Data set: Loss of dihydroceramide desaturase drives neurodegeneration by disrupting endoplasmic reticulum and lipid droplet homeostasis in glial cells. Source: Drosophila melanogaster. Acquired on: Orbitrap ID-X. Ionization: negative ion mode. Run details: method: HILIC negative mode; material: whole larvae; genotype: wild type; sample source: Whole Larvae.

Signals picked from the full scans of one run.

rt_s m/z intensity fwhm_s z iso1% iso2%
476 130.041 1.4e4 4 - - -
476 260.027 1.4e4 5 - - -
476 159.031 1.3e4 16 - - -
477 421.075 9.5e4 7 1 12 4
477 91.030 4.7e4 6 - - -
477 88.988 3.3e4 10 - - -
477 116.025 1.9e4 3 - - -
478 98.956 2.5e4 11 - - -
479 141.021 5.3e4 5 - - -
482 145.098 2.0e4 2 - - -
482 83.025 5.9e4 4 - - -
482 112.052 5.8e4 10 - - -
482 103.040 4.1e4 7 1 5 -
482 100.986 2.5e4 12 - - -
482 426.022 1.5e4 10 - - -
482 114.020 1.5e4 29 - - -
483 88.041 1.8e5 2 1 4 -
483 97.041 6.5e4 27 1 5 6
483 74.025 6.5e4 8 - - -
483 91.030 5.9e4 5 1 6 -
483 90.010 5.2e4 10 - - -
483 98.025 4.5e4 1 1 6 8
483 92.025 2.8e4 13 - - -
483 156.946 2.5e4 12 - - -
483 157.052 2.4e4 4 1 10 10
483 116.035 2.4e4 23 - - -
483 159.031 2.4e4 11 1 14 -
483 742.068 2.3e4 5 - - -
483 303.039 2.3e4 6 1 10 -
483 116.025 2.3e4 9 1 8 22
483 166.054 2.2e4 37 - - -
483 107.025 2.0e4 51 - - -
483 521.166 1.5e4 5 1 23 -
483 181.052 1.4e4 27 1 14 -
483 178.051 1.6e5 27 1 4 -
483 91.022 1.4e5 27 - - -
483 89.024 1.2e5 8 - - -
483 99.020 8.4e4 4 1 4 28
483 141.021 7.0e4 17 - - -
483 116.072 3.4e4 40 - - -
483 174.957 3.3e4 14 - - -
483 76.970 2.9e4 6 - - -
483 275.089 2.6e4 5 1 20 -
483 112.986 2.3e4 32 - - -
483 130.041 2.0e4 9 1 10 -
483 173.488 1.7e4 2 - - -
484 145.098 3.3e4 5 - - -
484 82.030 2.9e4 10 - - -
484 118.051 2.5e4 36 - - -
484 198.125 2.0e4 5 - - -
484 83.025 6.0e4 4 - - -
484 119.025 4.4e4 9 1 12 -
484 98.025 4.3e4 7 1 6 -
484 113.036 4.1e4 8 1 6 -
484 282.107 3.6e4 6 1 11 -
484 521.259 2.7e4 4 1 22 -
484 123.902 2.5e4 18 - - -
484 422.178 1.3e4 5 1 17 -
485 96.960 1.6e5 2 - - -
485 243.118 5.8e4 7 1 9 -
486 91.030 4.6e4 10 - - -
486 119.025 3.7e4 14 - - -
486 116.929 2.2e4 10 - - -
489 112.052 4.8e4 15 - - -
490 129.019 1.7e4 3 - - -
490 93.001 2.6e4 9 - - -
490 827.270 1.8e4 15 - - -
490 157.052 1.5e4 4 - - -
492 174.957 1.5e5 3 - - -
492 87.009 5.7e4 3 - - -
492 90.971 3.1e4 3 - - -
492 611.147 1.4e4 6 1 22 -
493 173.009 6.0e4 3 - - -
493 294.994 2.8e4 11 - - -
493 92.026 2.2e4 9 - - -
494 74.994 1.7e4 4 - - -
494 126.989 1.4e5 4 1 13 15
494 130.041 1.5e4 9 1 12 -
495 128.035 1.3e5 3 - - -
495 129.019 6.1e4 4 1 6 -
495 90.971 4.5e4 2 - - -
495 597.046 1.8e4 7 1 32 18
495 168.999 6.4e4 8 1 6 15
495 96.960 5.6e4 2 - - -
495 147.030 4.5e4 6 - - -
495 74.025 4.1e4 2 - - -
495 213.990 3.0e4 8 1 15 8
495 213.002 1.9e4 11 - - -
495 228.967 1.9e4 7 - - -
495 420.995 1.4e4 4 - - -
496 87.009 1.0e5 4 1 3 -
496 95.006 6.3e4 4 - - -
496 85.030 5.1e4 10 1 5 -
496 405.017 4.8e4 7 1 22 15
496 231.000 4.7e4 7 - - -
496 193.024 1.4e5 11 1 7 -
496 83.025 5.0e4 13 - - -
496 96.960 4.3e4 4 - - -
496 217.016 2.1e4 10 - - -
496 173.489 1.3e4 8 - - -
